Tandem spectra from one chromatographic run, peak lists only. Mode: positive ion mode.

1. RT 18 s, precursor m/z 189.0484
• 95.085 = 75
• 95.092 = 100
• 95.098 = 55
• 96.984 = 43
• 96.990 = 98
• 96.996 = 92
• 97.002 = 43
• 97.993 = 38
• 98.000 = 40
• 100.945 = 40
• 100.951 = 62
• 100.958 = 40
• 115.082 = 55
• 115.089 = 52
• 147.049 = 48
• 147.057 = 38

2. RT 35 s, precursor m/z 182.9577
• 96.977 = 50
• 96.984 = 98
• 96.990 = 93
• 96.996 = 40
• 99.014 = 40
• 99.021 = 80
• 99.027 = 100
• 99.033 = 68
• 99.040 = 27
• 105.070 = 25
• 114.001 = 28
• 117.032 = 29
• 117.039 = 55
• 117.045 = 67
• 117.052 = 64
• 117.059 = 42
• 126.970 = 26
• 164.953 = 26

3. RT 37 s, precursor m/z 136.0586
• 120.729 = 100

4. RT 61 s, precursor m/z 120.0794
• 103.048 = 38
• 103.055 = 90
• 103.061 = 100

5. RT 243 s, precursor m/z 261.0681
• 117.933 = 48
• 117.940 = 44
• 118.949 = 41
• 158.036 = 45
• 175.029 = 43
• 175.037 = 59
• 175.046 = 52
• 200.028 = 46
• 200.037 = 58
• 200.046 = 64
• 200.055 = 55
• 203.021 = 65
• 203.030 = 100
• 203.039 = 82
• 203.048 = 40
• 219.043 = 44
• 246.043 = 69
• 246.053 = 57

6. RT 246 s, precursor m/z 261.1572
• 96.959 = 28
• 97.962 = 31
• 97.968 = 35
• 111.037 = 46
• 116.065 = 37
• 144.076 = 37
• 145.061 = 40
• 159.012 = 29
• 161.061 = 61
• 171.052 = 27
• 172.050 = 39
• 173.052 = 31
• 175.029 = 59
• 183.007 = 26
• 190.059 = 100
• 202.027 = 28
• 203.021 = 61
• 246.043 = 48

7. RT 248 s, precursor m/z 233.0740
• 95.079 = 85
• 95.085 = 100
• 95.092 = 53
• 103.048 = 43
• 105.057 = 44
• 105.063 = 44
• 109.091 = 47
• 109.098 = 44
• 120.081 = 49
• 129.068 = 71
• 129.075 = 52
• 145.061 = 47
• 145.092 = 48
• 145.100 = 44
• 151.073 = 52
• 151.081 = 61
• 151.089 = 48
• 161.069 = 46

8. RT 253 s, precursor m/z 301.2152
• 133.052 = 45
• 189.045 = 51
• 189.053 = 46
• 212.032 = 46
• 212.041 = 50
• 215.020 = 54
• 215.030 = 82
• 215.039 = 67
• 229.033 = 67
• 229.043 = 62
• 233.069 = 47
• 233.078 = 55
• 242.054 = 46
• 245.037 = 49
• 245.047 = 49
• 273.013 = 70
• 273.024 = 100
• 273.034 = 78

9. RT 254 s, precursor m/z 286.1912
• 97.059 = 60
• 97.065 = 82
• 97.071 = 56
• 101.936 = 100
• 109.098 = 56
• 117.073 = 62
• 119.074 = 64
• 131.067 = 80
• 148.958 = 60
• 170.098 = 67
• 176.950 = 60
• 187.146 = 64
• 189.062 = 71
• 190.120 = 71
• 208.056 = 53
• 215.057 = 71
• 221.078 = 64
• 229.033 = 47

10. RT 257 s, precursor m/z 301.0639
• 102.116 = 49
• 102.122 = 77
• 102.129 = 58
• 121.092 = 56
• 121.099 = 41
• 146.096 = 63
• 146.104 = 63
• 149.128 = 39
• 149.136 = 46
• 157.988 = 44
• 157.996 = 44
• 159.100 = 47
• 159.108 = 100
• 159.116 = 97
• 159.124 = 51
• 170.107 = 38
• 230.025 = 57
• 230.034 = 63

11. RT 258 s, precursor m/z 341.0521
• 102.135 = 77
• 110.062 = 52
• 121.092 = 75
• 122.066 = 67
• 123.071 = 45
• 130.022 = 100
• 145.092 = 83
• 147.080 = 80
• 153.055 = 58
• 165.083 = 67
• 176.140 = 58
• 210.951 = 65
• 220.022 = 58
• 221.116 = 75
• 232.100 = 83
• 285.054 = 83
• 297.989 = 50
• 325.088 = 52

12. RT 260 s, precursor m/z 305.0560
• 113.054 = 51
• 113.060 = 49
• 160.055 = 45
• 171.119 = 38
• 171.127 = 43
• 174.097 = 40
• 195.082 = 51
• 195.091 = 55
• 216.027 = 47
• 216.036 = 60
• 247.000 = 54
• 247.010 = 100
• 247.020 = 84
• 263.001 = 39
• 274.990 = 74
• 275.000 = 93
• 275.011 = 65
• 275.074 = 41

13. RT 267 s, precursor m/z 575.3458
• 199.032 = 24
• 199.041 = 24
• 304.094 = 25
• 304.105 = 19
• 312.086 = 20
• 326.131 = 20
• 411.653 = 100
• 411.678 = 67
• 411.730 = 21
• 411.756 = 55
• 453.500 = 23
• 453.513 = 21
• 490.077 = 27
• 490.091 = 24
• 515.076 = 28
• 515.090 = 29
• 532.107 = 21
• 573.051 = 22

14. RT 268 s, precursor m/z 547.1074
• 177.102 = 28
• 235.119 = 43
• 243.103 = 23
• 245.117 = 19
• 281.143 = 25
• 287.051 = 21
• 287.073 = 21
• 295.015 = 62
• 301.067 = 31
• 303.065 = 46
• 317.088 = 23
• 335.103 = 19
• 395.110 = 26
• 411.653 = 65
• 411.678 = 92
• 411.756 = 100
• 427.064 = 28

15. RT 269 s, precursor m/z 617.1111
• 125.016 = 20
• 181.054 = 34
• 249.090 = 22
• 309.131 = 21
• 378.980 = 28
• 399.058 = 21
• 411.653 = 68
• 411.678 = 100
• 411.756 = 52
• 420.071 = 26
• 501.033 = 20
• 504.251 = 23
• 505.079 = 43
• 529.079 = 58
• 530.117 = 50
• 547.111 = 87
• 547.215 = 25
• 548.136 = 39

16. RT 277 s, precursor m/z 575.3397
• 105.037 = 22
• 105.044 = 31
• 131.052 = 22
• 205.071 = 32
• 205.080 = 23
• 214.927 = 24
• 249.040 = 28
• 304.072 = 34
• 304.083 = 34
• 351.053 = 26
• 394.176 = 23
• 394.189 = 26
• 411.653 = 99
• 411.678 = 100
• 411.756 = 57
• 533.148 = 36
• 533.163 = 45
• 533.177 = 31

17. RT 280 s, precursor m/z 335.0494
• 102.122 = 70
• 117.982 = 22
• 187.007 = 23
• 187.059 = 24
• 203.048 = 25
• 233.030 = 29
• 237.119 = 26
• 246.003 = 40
• 274.032 = 63
• 275.021 = 28
• 276.012 = 29
• 277.005 = 40
• 286.987 = 55
• 289.045 = 100
• 289.964 = 27
• 290.051 = 35
• 305.014 = 28
• 319.024 = 40

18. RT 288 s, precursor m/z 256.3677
• 95.079 = 44
• 95.085 = 61
• 95.092 = 43
• 97.052 = 68
• 97.059 = 97
• 97.065 = 92
• 97.071 = 42
• 107.960 = 39
• 123.071 = 70
• 123.078 = 100
• 123.085 = 97
• 123.092 = 50
• 131.059 = 47
• 131.067 = 47
• 151.996 = 47
• 195.091 = 39
• 195.100 = 58
• 195.109 = 60

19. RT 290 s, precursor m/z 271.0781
• 95.005 = 42
• 95.011 = 64
• 95.017 = 41
• 109.105 = 62
• 109.111 = 62
• 133.096 = 48
• 133.103 = 39
• 159.100 = 43
• 159.108 = 55
• 159.116 = 39
• 190.050 = 52
• 190.059 = 38
• 195.082 = 43
• 195.091 = 93
• 195.100 = 100
• 195.109 = 61
• 208.102 = 61
• 208.111 = 52

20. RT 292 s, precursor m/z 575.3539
• 107.084 = 28
• 107.091 = 24
• 113.054 = 25
• 266.173 = 34
• 266.183 = 38
• 266.194 = 27
• 301.056 = 33
• 301.067 = 37
• 301.078 = 27
• 411.653 = 73
• 411.678 = 100
• 411.730 = 30
• 411.756 = 73
• 516.980 = 24
• 516.995 = 32
• 517.009 = 24
• 561.088 = 23
• 561.103 = 29

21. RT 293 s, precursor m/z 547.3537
• 223.085 = 24
• 235.109 = 35
• 235.119 = 78
• 235.129 = 80
• 235.138 = 47
• 237.012 = 25
• 303.065 = 44
• 303.076 = 65
• 303.087 = 50
• 303.098 = 27
• 305.025 = 29
• 305.036 = 27
• 411.653 = 100
• 411.678 = 88
• 411.730 = 36
• 411.756 = 52
• 431.155 = 28
• 460.165 = 24

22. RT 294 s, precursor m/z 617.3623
• 367.107 = 24
• 411.653 = 59
• 411.678 = 51
• 411.730 = 26
• 411.756 = 59
• 501.090 = 22
• 505.093 = 100
• 514.082 = 59
• 515.062 = 24
• 516.086 = 54
• 518.049 = 26
• 529.094 = 37
• 530.146 = 21
• 531.097 = 37
• 532.078 = 45
• 533.031 = 28
• 547.096 = 90
• 548.136 = 29

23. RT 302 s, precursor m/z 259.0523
• 97.059 = 32
• 97.065 = 33
• 97.071 = 24
• 97.962 = 32
• 97.968 = 42
• 97.974 = 24
• 114.980 = 27
• 115.983 = 24
• 139.067 = 25
• 145.061 = 32
• 157.056 = 28
• 185.058 = 62
• 187.059 = 21
• 213.041 = 48
• 217.046 = 22
• 241.038 = 54
• 244.034 = 100
• 259.051 = 52

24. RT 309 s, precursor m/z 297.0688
• 99.958 = 37
• 102.116 = 66
• 102.122 = 100
• 102.129 = 85
• 102.135 = 53
• 105.063 = 43
• 105.070 = 40
• 107.078 = 39
• 117.073 = 38
• 123.078 = 36
• 169.065 = 38
• 226.111 = 37
• 255.060 = 37
• 257.051 = 40
• 257.062 = 68
• 257.072 = 63
• 257.082 = 36
• 282.048 = 39

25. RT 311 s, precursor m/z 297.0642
• 95.085 = 14
• 97.059 = 15
• 97.065 = 18
• 99.071 = 13
• 102.007 = 23
• 102.122 = 100
• 103.126 = 24
• 124.081 = 22
• 147.096 = 13
• 156.881 = 18
• 170.007 = 18
• 179.034 = 17
• 203.175 = 15
• 210.076 = 13
• 220.107 = 25
• 223.028 = 20
• 265.034 = 20

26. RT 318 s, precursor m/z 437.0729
• 195.091 = 32
• 345.082 = 18
• 365.053 = 42
• 375.034 = 16
• 377.054 = 23
• 379.042 = 48
• 391.068 = 28
• 394.063 = 18
• 405.056 = 18
• 407.027 = 100
• 408.040 = 36
• 409.067 = 29
• 410.095 = 14
• 411.653 = 62
• 411.678 = 61
• 411.756 = 42
• 437.070 = 50

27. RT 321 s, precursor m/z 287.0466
• 121.036 = 65
• 121.043 = 65
• 124.109 = 61
• 130.036 = 88
• 130.044 = 80
• 143.080 = 71
• 143.087 = 59
• 144.046 = 65
• 144.054 = 59
• 155.992 = 57
• 175.029 = 100
• 175.037 = 98
• 186.105 = 59
• 186.113 = 57
• 240.043 = 75
• 240.053 = 92
• 244.024 = 65
• 244.034 = 63

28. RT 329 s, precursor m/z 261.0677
• 97.962 = 63
• 97.968 = 100
• 97.974 = 69
• 100.970 = 48
• 101.021 = 57
• 101.028 = 53
• 116.051 = 56
• 116.058 = 79
• 116.065 = 51
• 144.046 = 59
• 144.054 = 87
• 144.061 = 65
• 175.037 = 45
• 191.023 = 48
• 203.030 = 51
• 203.039 = 49
• 218.048 = 57
• 218.057 = 57

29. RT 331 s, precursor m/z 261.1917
• 97.968 = 44
• 114.980 = 41
• 115.054 = 46
• 130.972 = 41
• 132.057 = 44
• 144.054 = 44
• 145.054 = 49
• 161.093 = 44
• 171.044 = 69
• 173.052 = 55
• 190.059 = 99
• 197.021 = 41
• 200.037 = 63
• 203.030 = 93
• 217.046 = 100
• 218.057 = 62
• 228.035 = 46
• 246.043 = 54

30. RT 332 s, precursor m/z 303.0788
• 200.045 = 33
• 200.054 = 32
• 201.044 = 35
• 201.053 = 38
• 214.062 = 33
• 245.018 = 33
• 245.028 = 88
• 245.037 = 100
• 245.047 = 69
• 259.041 = 34
• 259.051 = 65
• 259.061 = 64
• 259.071 = 39
• 273.013 = 42
• 273.024 = 90
• 273.034 = 90
• 273.045 = 47
• 289.078 = 33

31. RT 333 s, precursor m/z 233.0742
• 95.085 = 72
• 95.092 = 62
• 115.054 = 50
• 117.066 = 53
• 120.081 = 87
• 120.088 = 68
• 128.067 = 62
• 128.074 = 59
• 129.068 = 91
• 129.075 = 100
• 129.082 = 53
• 144.084 = 53
• 146.096 = 50
• 146.104 = 63
• 147.111 = 66
• 153.016 = 51
• 187.059 = 51
• 187.068 = 56

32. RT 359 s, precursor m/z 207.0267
• 96.984 = 54
• 96.990 = 41
• 105.063 = 59
• 107.078 = 63
• 118.963 = 61
• 120.053 = 37
• 123.036 = 100
• 129.068 = 59
• 131.081 = 74
• 133.008 = 48
• 135.037 = 74
• 175.988 = 50
• 190.997 = 41

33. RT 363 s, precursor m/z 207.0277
• 97.015 = 90
• 97.021 = 100
• 103.061 = 71
• 107.038 = 63
• 107.045 = 59
• 111.057 = 68
• 115.048 = 61
• 115.054 = 90
• 115.061 = 63
• 118.099 = 63
• 118.106 = 61
• 123.036 = 80
• 123.043 = 59
• 130.058 = 61
• 130.065 = 59
• 138.117 = 56
• 138.125 = 61
• 150.964 = 66

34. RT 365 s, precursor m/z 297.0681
• 102.129 = 100
• 103.139 = 79
• 138.095 = 66
• 147.042 = 100
• 147.119 = 63
• 151.034 = 79
• 177.119 = 63
• 187.033 = 63
• 190.041 = 66
• 192.880 = 71
• 196.077 = 95
• 199.032 = 74
• 209.010 = 71
• 236.025 = 79
• 250.988 = 79
• 273.034 = 89
• 297.069 = 74

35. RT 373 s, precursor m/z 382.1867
• 95.092 = 53
• 102.122 = 74
• 102.129 = 72
• 107.078 = 62
• 117.073 = 53
• 121.099 = 66
• 131.081 = 66
• 131.088 = 96
• 131.096 = 68
• 152.090 = 70
• 152.098 = 62
• 167.006 = 57
• 203.138 = 81
• 203.147 = 100
• 203.156 = 53
• 233.127 = 55
• 336.360 = 53
• 361.180 = 55

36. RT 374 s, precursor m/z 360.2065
• 95.079 = 21
• 95.085 = 32
• 95.092 = 25
• 107.078 = 22
• 109.098 = 18
• 117.066 = 100
• 120.074 = 84
• 121.085 = 38
• 123.120 = 20
• 145.061 = 38
• 146.050 = 19
• 159.108 = 21
• 172.067 = 24
• 175.046 = 21
• 183.102 = 21
• 202.081 = 74
• 226.121 = 23
• 240.939 = 18

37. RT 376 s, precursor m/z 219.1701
• 100.957 = 10
• 100.964 = 16
• 105.063 = 13
• 113.960 = 10
• 117.073 = 15
• 118.942 = 16
• 118.991 = 12
• 121.029 = 100
• 133.103 = 16
• 133.918 = 10
• 143.004 = 9
• 148.052 = 12
• 149.020 = 84
• 150.021 = 11
• 190.997 = 10

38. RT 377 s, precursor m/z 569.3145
• 136.117 = 24
• 197.137 = 19
• 219.165 = 19
• 341.997 = 20
• 411.653 = 56
• 411.678 = 61
• 411.756 = 40
• 491.047 = 25
• 491.061 = 19
• 509.255 = 30
• 509.269 = 73
• 509.284 = 100
• 509.298 = 93
• 509.312 = 61
• 509.327 = 29
• 510.273 = 32
• 510.287 = 41
• 510.302 = 29

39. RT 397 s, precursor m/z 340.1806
• 95.073 = 20
• 95.079 = 42
• 95.085 = 37
• 97.102 = 23
• 102.129 = 30
• 107.084 = 65
• 117.073 = 100
• 117.093 = 26
• 119.081 = 30
• 120.074 = 46
• 123.127 = 64
• 141.126 = 37
• 143.087 = 24
• 159.108 = 33
• 176.123 = 20
• 228.112 = 26
• 232.129 = 21
• 279.133 = 25

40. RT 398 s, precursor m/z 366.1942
• 95.085 = 64
• 109.111 = 56
• 118.064 = 65
• 133.096 = 60
• 135.126 = 73
• 153.118 = 67
• 163.074 = 76
• 163.082 = 65
• 195.020 = 58
• 195.029 = 56
• 195.100 = 60
• 195.109 = 56
• 197.128 = 56
• 202.081 = 62
• 241.028 = 71
• 285.193 = 85
• 285.204 = 100
• 285.214 = 71

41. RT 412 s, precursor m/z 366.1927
• 102.109 = 61
• 107.058 = 75
• 107.084 = 100
• 117.066 = 80
• 118.051 = 52
• 119.081 = 66
• 125.052 = 68
• 131.016 = 91
• 139.014 = 80
• 159.990 = 57
• 183.102 = 70
• 191.058 = 61
• 191.076 = 73
• 197.030 = 75
• 243.142 = 55
• 249.050 = 64
• 295.069 = 82
• 332.249 = 77

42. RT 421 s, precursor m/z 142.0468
• 125.151 = 100

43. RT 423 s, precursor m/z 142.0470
• 112.346 = 94
• 112.352 = 100

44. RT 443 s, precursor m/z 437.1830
• 107.078 = 40
• 107.084 = 41
• 130.994 = 36
• 135.059 = 40
• 135.067 = 35
• 163.066 = 47
• 163.074 = 35
• 199.992 = 39
• 200.001 = 45
• 210.104 = 43
• 231.143 = 39
• 231.897 = 36
• 247.100 = 37
• 374.051 = 41
• 374.063 = 40
• 411.653 = 100
• 411.678 = 100
• 411.756 = 70

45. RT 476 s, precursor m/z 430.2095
• 107.078 = 39
• 107.084 = 48
• 107.091 = 40
• 134.065 = 29
• 134.072 = 33
• 159.076 = 29
• 173.085 = 23
• 175.096 = 24
• 176.156 = 27
• 176.165 = 27
• 235.177 = 22
• 243.172 = 23
• 254.158 = 25
• 292.229 = 30
• 411.653 = 100
• 411.678 = 76
• 411.756 = 73
• 430.206 = 67

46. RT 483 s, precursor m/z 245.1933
• 95.092 = 25
• 95.098 = 22
• 97.955 = 16
• 97.962 = 19
• 100.925 = 16
• 100.932 = 30
• 100.938 = 24
• 102.122 = 41
• 111.037 = 26
• 112.993 = 22
• 143.057 = 19
• 143.072 = 22
• 153.063 = 16
• 155.881 = 17
• 159.084 = 100
• 171.027 = 20
• 174.114 = 40
• 189.045 = 23

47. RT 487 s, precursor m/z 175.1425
• 105.063 = 100
• 106.068 = 58
• 119.102 = 36
• 155.881 = 22
• 155.896 = 15

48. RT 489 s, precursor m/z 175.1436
• 103.048 = 50
• 103.055 = 70
• 103.061 = 37
• 121.057 = 47
• 121.064 = 100
• 121.071 = 90
• 121.078 = 30
• 155.881 = 40
• 155.944 = 40

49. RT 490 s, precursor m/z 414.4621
• 107.078 = 24
• 108.085 = 27
• 109.025 = 25
• 110.035 = 29
• 111.070 = 27
• 130.080 = 30
• 147.111 = 24
• 156.055 = 25
• 156.992 = 100
• 158.980 = 91
• 241.018 = 95
• 252.954 = 33
• 270.971 = 65
• 371.231 = 60
• 398.665 = 26
• 411.653 = 54
• 411.678 = 67
• 411.756 = 67

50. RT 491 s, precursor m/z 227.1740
• 97.052 = 31
• 97.059 = 56
• 97.065 = 44
• 98.951 = 37
• 98.957 = 33
• 104.965 = 35
• 109.098 = 46
• 115.962 = 57
• 117.066 = 35
• 122.909 = 46
• 127.048 = 56
• 128.967 = 100
• 130.936 = 50
• 151.011 = 54
• 153.063 = 52
• 175.104 = 28
• 181.079 = 44
• 196.985 = 37

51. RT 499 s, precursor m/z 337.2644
• 102.129 = 100
• 105.070 = 15
• 112.986 = 22
• 119.088 = 30
• 121.064 = 16
• 127.077 = 17
• 158.980 = 14
• 171.119 = 13
• 172.117 = 20
• 174.047 = 14
• 187.215 = 22
• 217.186 = 13
• 259.194 = 20
• 312.861 = 14

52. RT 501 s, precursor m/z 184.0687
• 98.951 = 19
• 102.122 = 100
• 115.969 = 30
• 116.963 = 52
• 117.940 = 33
• 124.017 = 32
• 124.052 = 40

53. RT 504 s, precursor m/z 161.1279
• 116.133 = 42
• 116.140 = 46
• 119.060 = 42
• 119.067 = 100
• 119.074 = 92
• 119.081 = 46
• 125.094 = 46
• 125.109 = 31

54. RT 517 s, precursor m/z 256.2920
• 99.046 = 40
• 99.052 = 33
• 102.945 = 36
• 102.952 = 33
• 106.075 = 34
• 106.081 = 27
• 111.030 = 28
• 111.037 = 36
• 114.979 = 36
• 114.986 = 27
• 123.071 = 60
• 123.078 = 100
• 123.085 = 87
• 123.092 = 46
• 133.096 = 29
• 133.103 = 27
• 199.857 = 35
• 256.288 = 42

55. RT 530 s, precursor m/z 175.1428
• 125.094 = 51
• 130.087 = 59
• 130.094 = 100
• 130.101 = 77
• 130.109 = 28
• 155.896 = 41

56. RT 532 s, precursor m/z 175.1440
• 104.069 = 75
• 105.070 = 100
• 118.071 = 78

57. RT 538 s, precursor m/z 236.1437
• 95.961 = 70
• 95.967 = 100
• 95.973 = 63
• 102.129 = 93
• 119.081 = 67
• 126.969 = 83
• 127.055 = 47
• 135.118 = 93
• 136.087 = 97
• 142.071 = 67
• 159.076 = 60
• 174.089 = 63
• 189.053 = 63
• 206.073 = 63
• 225.072 = 77

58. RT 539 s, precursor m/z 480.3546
• 95.085 = 21
• 107.084 = 25
• 107.091 = 24
• 109.105 = 26
• 201.152 = 21
• 201.161 = 26
• 223.047 = 28
• 223.056 = 33
• 339.255 = 38
• 339.266 = 82
• 339.278 = 100
• 339.290 = 68
• 339.301 = 34
• 357.220 = 28
• 396.310 = 24
• 411.653 = 77
• 411.678 = 63
• 411.756 = 72

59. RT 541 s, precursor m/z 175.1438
• 95.061 = 18
• 95.067 = 16
• 95.073 = 10
• 95.079 = 12
• 95.085 = 11
• 96.079 = 12
• 96.085 = 14
• 103.029 = 18
• 104.057 = 12
• 105.044 = 17
• 105.070 = 100
• 116.051 = 15
• 118.078 = 20
• 119.088 = 29
• 128.059 = 10
• 146.104 = 15

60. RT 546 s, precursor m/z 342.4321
• 102.090 = 69
• 105.063 = 47
• 119.081 = 71
• 124.038 = 79
• 128.031 = 52
• 131.088 = 56
• 138.050 = 44
• 142.048 = 69
• 143.087 = 52
• 156.063 = 55
• 157.104 = 94
• 159.116 = 100
• 171.110 = 45
• 173.127 = 75
• 199.112 = 77
• 213.152 = 48
• 272.122 = 50
• 300.153 = 68

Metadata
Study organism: Fungi
Acquired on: micrOTOF
Preparation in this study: Crude extracts of fungal pure cultures analysed by UPLC-HR-ESI-MS/MS on a micrOTOF instrument.
Setting: root endosphere of plants, Europe
Method: UPLC-HR-ESI-MS/MS micrOTOF
Material: crude extract of pure culture
Data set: Metabolomics-based chemotaxonomy of root endophytic fungi - UPLC-HR-ESI-MS/MS dataset
